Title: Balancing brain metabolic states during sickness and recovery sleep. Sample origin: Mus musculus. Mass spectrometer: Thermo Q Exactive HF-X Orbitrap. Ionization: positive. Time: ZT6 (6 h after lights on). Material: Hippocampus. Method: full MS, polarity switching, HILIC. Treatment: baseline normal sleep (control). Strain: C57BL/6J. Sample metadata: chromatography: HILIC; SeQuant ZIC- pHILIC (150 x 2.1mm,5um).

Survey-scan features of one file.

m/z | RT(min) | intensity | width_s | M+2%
339.345 | 1.61 | 4.8e5 | 11 | -
230.211 | 1.63 | 4.6e6 | 11 | -
464.313 | 1.63 | 2.5e6 | 13 | -
214.180 | 1.63 | 2.3e6 | 12 | -
95.085 | 1.63 | 2.2e6 | 25 | -
292.175 | 1.63 | 1.2e6 | 9 | -
594.376 | 1.63 | 1.2e6 | 10 | -
466.329 | 1.63 | 1.2e6 | 7 | -
153.091 | 1.63 | 1.1e6 | 19 | -
123.117 | 1.63 | 8.6e5 | 28 | -
142.123 | 1.63 | 7.5e5 | 15 | -
209.117 | 1.63 | 6.6e5 | 16 | -
402.338 | 1.63 | 6.2e5 | 8 | -
636.386 | 1.63 | 5.6e5 | 10 | -
278.152 | 1.63 | 5.3e5 | 9 | -
450.269 | 1.63 | 5.0e5 | 8 | -
502.292 | 1.65 | 4.6e6 | 15 | -
480.308 | 1.65 | 4.5e6 | 11 | -
284.307 | 1.65 | 3.5e6 | 10 | -
482.324 | 1.65 | 3.2e6 | 13 | -
580.360 | 1.65 | 1.8e6 | 12 | -
274.201 | 1.65 | 1.6e6 | 11 | -
285.261 | 1.65 | 1.3e6 | 17 | -
216.069 | 1.65 | 1.3e6 | 8 | -
344.327 | 1.65 | 1.0e6 | 18 | -
231.170 | 1.65 | 8.1e5 | 6 | -
111.080 | 1.65 | 8.0e5 | 18 | -
740.521 | 1.65 | 7.1e5 | 8 | -
119.075 | 1.65 | 6.5e5 | 16 | -
383.315 | 1.65 | 5.7e5 | 9 | -
143.082 | 1.65 | 5.4e5 | 16 | -
200.164 | 1.67 | 1.9e6 | 11 | -
198.185 | 1.67 | 1.4e6 | 21 | -
428.373 | 1.67 | 1.3e6 | 12 | -
123.080 | 1.67 | 8.3e5 | 28 | -
306.074 | 1.67 | 3.8e5 | 8 | -
183.102 | 1.68 | 1.5e6 | 9 | -
476.306 | 1.68 | 1.1e6 | 8 | -
432.255 | 1.68 | 1.1e6 | 11 | -
81.070 | 1.68 | 9.3e5 | 23 | -
432.280 | 1.68 | 8.9e5 | 9 | -
536.211 | 1.68 | 7.9e5 | 20 | -
165.091 | 1.68 | 7.2e5 | 16 | -
231.215 | 1.68 | 7.0e5 | 12 | -
230.175 | 1.68 | 6.9e5 | 6 | -
704.577 | 1.68 | 6.5e5 | 19 | -
230.140 | 1.68 | 6.4e5 | 9 | -
286.310 | 1.68 | 6.3e5 | 9 | -
161.096 | 1.68 | 5.8e5 | 8 | -
258.279 | 1.68 | 5.1e5 | 9 | -
163.075 | 1.68 | 4.9e5 | 13 | -
127.075 | 1.68 | 4.9e5 | 24 | -
184.073 | 1.70 | 2.6e6 | 20 | -
186.149 | 1.70 | 1.8e6 | 8 | -
158.154 | 1.70 | 1.7e6 | 13 | -
388.254 | 1.70 | 1.4e6 | 6 | -
155.107 | 1.70 | 1.2e6 | 10 | -
136.112 | 1.70 | 1.0e6 | 10 | -
438.297 | 1.70 | 8.3e5 | 9 | -
253.154 | 1.70 | 7.7e5 | 15 | -
156.138 | 1.72 | 5.1e6 | 15 | -
568.339 | 1.72 | 3.8e6 | 11 | -
109.101 | 1.72 | 2.9e6 | 26 | -
215.978 | 1.72 | 1.2e6 | 10 | -
260.222 | 1.72 | 9.7e5 | 8 | -
546.355 | 1.72 | 9.2e5 | 7 | -
155.070 | 1.72 | 7.1e5 | 11 | -
272.258 | 1.72 | 6.4e5 | 9 | -
104.107 | 1.72 | 5.9e5 | 6 | -
572.370 | 1.72 | 5.5e5 | 4 | -
131.091 | 1.72 | 4.5e5 | 6 | -
489.398 | 1.72 | 4.3e5 | 19 | -
130.588 | 1.72 | 3.9e5 | 6 | -
220.110 | 1.74 | 3.5e6 | 8 | -
122.096 | 1.74 | 2.3e6 | 7 | -
550.386 | 1.74 | 1.8e6 | 11 | -
448.341 | 1.74 | 1.7e6 | 11 | -
344.227 | 1.74 | 1.5e6 | 7 | -
424.342 | 1.74 | 1.4e6 | 8 | -
230.248 | 1.74 | 1.1e6 | 4 | -
169.086 | 1.74 | 7.1e5 | 18 | -
130.587 | 1.74 | 4.5e5 | 6 | -
139.112 | 1.74 | 4.1e5 | 26 | -
398.326 | 1.76 | 5.1e6 | 8 | -
420.259 | 1.76 | 4.7e6 | 7 | -
520.340 | 1.76 | 4.6e6 | 7 | -
256.131 | 1.76 | 3.5e6 | 6 | -
158.118 | 1.76 | 1.7e6 | 4 | -
232.191 | 1.76 | 1.2e6 | 8 | -
510.355 | 1.76 | 1.1e6 | 6 | -
108.081 | 1.76 | 9.8e5 | 7 | -
262.237 | 1.76 | 5.0e5 | 4 | -
206.175 | 1.78 | 5.3e6 | 9 | -
494.324 | 1.78 | 3.8e6 | 7 | -
184.073 | 1.78 | 2.7e6 | 6 | -
300.201 | 1.78 | 2.3e6 | 6 | -
198.149 | 1.78 | 9.7e5 | 6 | -
130.123 | 1.78 | 9.1e5 | 7 | -
346.222 | 1.78 | 9.1e5 | 6 | -
174.113 | 1.78 | 8.0e5 | 6 | -
120.081 | 1.78 | 5.4e5 | 4 | -
344.279 | 1.80 | 3.6e6 | 3 | -
370.295 | 1.80 | 2.5e6 | 4 | -
116.107 | 1.80 | 2.3e6 | 7 | -
185.128 | 1.80 | 2.1e6 | 6 | -
166.097 | 1.80 | 2.0e6 | 8 | -
238.120 | 1.80 | 1.9e6 | 6 | -
227.128 | 1.80 | 1.7e6 | 6 | -
240.232 | 1.80 | 1.4e6 | 6 | -
188.092 | 1.80 | 1.2e6 | 3 | -
97.065 | 1.80 | 8.5e5 | 19 | -
482.360 | 1.80 | 7.7e5 | 7 | -
186.112 | 1.80 | 7.4e5 | 4 | -
313.175 | 1.80 | 5.6e5 | 7 | -
314.277 | 1.80 | 3.6e5 | 9 | -
185.117 | 1.80 | 3.3e5 | 16 | -
98.071 | 1.82 | 5.3e6 | 7 | -
210.079 | 1.82 | 3.3e6 | 3 | -
148.060 | 1.82 | 3.0e6 | 4 | -
200.145 | 1.82 | 3.0e6 | 3 | -
170.118 | 1.82 | 2.7e6 | 6 | -
101.071 | 1.82 | 2.5e6 | 12 | -
245.138 | 1.82 | 2.3e6 | 3 | -
176.128 | 1.82 | 2.2e6 | 4 | -
176.038 | 1.82 | 2.0e6 | 3 | -
202.107 | 1.82 | 1.8e6 | 6 | -
188.128 | 1.82 | 1.7e6 | 4 | -
473.264 | 1.82 | 1.6e6 | 8 | -
165.113 | 1.82 | 1.4e6 | 12 | -
260.113 | 1.82 | 1.4e6 | 4 | -
100.076 | 1.82 | 1.4e6 | 11 | -
98.096 | 1.82 | 1.3e6 | 9 | -
113.071 | 1.82 | 1.2e6 | 8 | -
246.170 | 1.82 | 1.1e6 | 4 | -
172.097 | 1.82 | 1.1e6 | 4 | -
126.055 | 1.82 | 9.7e5 | 4 | -
151.097 | 1.82 | 9.0e5 | 13 | -
290.232 | 1.82 | 8.5e5 | 3 | -
99.055 | 1.82 | 8.1e5 | 4 | -
226.107 | 1.82 | 8.0e5 | 10 | -
204.123 | 1.82 | 7.6e5 | 10 | -
167.107 | 1.82 | 7.6e5 | 25 | -
228.123 | 1.82 | 6.8e5 | 6 | -
141.091 | 1.82 | 5.9e5 | 20 | -
113.060 | 1.82 | 5.5e5 | 9 | -
204.053 | 1.83 | 1.8e6 | 3 | -
232.154 | 1.83 | 1.7e6 | 4 | -
106.086 | 1.83 | 8.4e5 | 11 | -
139.050 | 1.83 | 8.0e5 | 12 | -
160.097 | 1.83 | 5.4e5 | 10 | -
142.086 | 1.83 | 5.3e5 | 8 | -
147.080 | 1.85 | 5.7e5 | 8 | -
249.225 | 1.85 | 2.9e5 | 12 | -
224.128 | 1.87 | 3.7e6 | 17 | -
194.117 | 1.87 | 2.8e6 | 9 | -
130.086 | 1.87 | 1.8e6 | 12 | -
125.036 | 1.87 | 1.3e6 | 8 | -
148.097 | 1.87 | 6.0e5 | 12 | -
125.107 | 1.87 | 5.0e5 | 11 | -
177.087 | 1.87 | 4.5e5 | 6 | -
120.065 | 1.87 | 3.5e5 | 18 | -
370.355 | 1.87 | 3.1e5 | 10 | -
217.998 | 1.87 | 2.7e5 | 6 | -
210.133 | 1.89 | 5.3e6 | 15 | -
176.971 | 1.89 | 3.0e6 | 9 | -
86.060 | 1.89 | 1.8e6 | 26 | -
315.158 | 1.89 | 1.2e6 | 15 | -
244.118 | 1.89 | 6.4e5 | 9 | -
285.290 | 1.89 | 3.1e5 | 8 | -
353.266 | 1.89 | 2.7e5 | 15 | -
521.215 | 1.89 | 2.6e5 | 5 | -
130.050 | 1.91 | 1.6e6 | 43 | -
213.095 | 1.91 | 1.0e6 | 11 | -
168.069 | 1.91 | 5.1e5 | 18 | -
111.117 | 1.91 | 5.0e5 | 81 | -
198.953 | 1.91 | 3.3e5 | 9 | -
268.271 | 1.91 | 3.1e5 | 16 | -
446.119 | 1.91 | 3.0e5 | 44 | -
234.077 | 1.93 | 3.0e6 | 25 | -
212.100 | 1.93 | 1.3e6 | 12 | -
212.119 | 1.93 | 1.2e6 | 12 | -
462.378 | 1.93 | 4.0e5 | 13 | -
304.248 | 1.93 | 3.4e5 | 15 | -
610.183 | 1.93 | 2.6e5 | 27 | -
382.300 | 1.95 | 5.2e5 | 17 | -
537.165 | 1.95 | 4.3e5 | 64 | -
423.182 | 1.97 | 1.4e6 | 13 | -
104.079 | 1.97 | 3.0e5 | 17 | -
122.081 | 1.98 | 2.0e6 | 24 | -
250.051 | 1.98 | 1.2e6 | 30 | -
123.066 | 1.98 | 9.7e5 | 12 | -
327.008 | 1.98 | 5.2e5 | 75 | -
211.137 | 1.98 | 3.8e5 | 15 | -
554.381 | 1.98 | 3.4e5 | 12 | -
463.146 | 1.98 | 3.3e5 | 22 | -
235.080 | 1.98 | 3.0e5 | 20 | -
458.234 | 1.98 | 2.9e5 | 22 | -
184.169 | 2.00 | 2.6e6 | 16 | -
381.297 | 2.00 | 1.9e6 | 19 | -
284.287 | 2.00 | 1.2e6 | 15 | -
